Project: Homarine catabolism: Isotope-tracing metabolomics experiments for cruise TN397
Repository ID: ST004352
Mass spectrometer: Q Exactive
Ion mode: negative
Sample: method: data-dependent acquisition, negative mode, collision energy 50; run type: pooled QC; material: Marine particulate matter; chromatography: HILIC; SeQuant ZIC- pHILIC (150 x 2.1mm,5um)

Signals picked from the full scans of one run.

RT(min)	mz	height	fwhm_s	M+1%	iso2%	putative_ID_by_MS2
24.63	92.0242	1.1e6	82	-	-	C4H2N3-
24.63	122.0349	1.0e6	67	-	-
24.63	82.0286	9.1e5	82	-	-
24.64	107.0240	8.6e5	63	-	-	C5H3N2O-
24.64	148.0507	5.8e5	83	-	-
24.65	61.9871	1.4e6	2	-	-
24.65	74.0235	8.2e5	2	-	-
24.67	74.0235	8.4e5	2	-	-
24.68	65.0133	1.1e6	53	-	-
24.69	98.0236	1.2e6	70	-	-
24.74	83.0239	4.4e6	79	4	-
24.74	109.0396	2.8e6	86	-	-
24.74	68.0129	2.8e6	74	-	-
24.74	76.9868	1.2e6	48	-	-
24.74	95.0239	9.4e5	77	-	-
24.74	74.0235	8.8e5	4	-	-
24.74	125.0346	7.1e5	72	-	-
24.74	111.0189	6.2e5	49	-	-
24.74	97.0396	6.1e5	18	-	-
24.78	74.0235	8.5e5	3	-	-
24.79	97.0396	5.6e5	4	-	-
24.83	94.9794	6.1e5	4	-	-
24.87	61.9871	1.4e6	13	-	-
24.91	99.0188	8.3e5	69	-	-
24.91	113.0345	5.6e5	21	-	-
24.92	86.0236	1.2e6	75	-	-
24.92	74.0235	8.4e5	7	-	-
24.92	94.9794	5.6e5	6	-	-
24.95	96.9589	8.9e5	1	-	-
24.95	74.0235	8.2e5	2	-	-
24.95	61.9871	1.4e6	1	-	-
24.96	73.0157	1.5e6	37	2	-
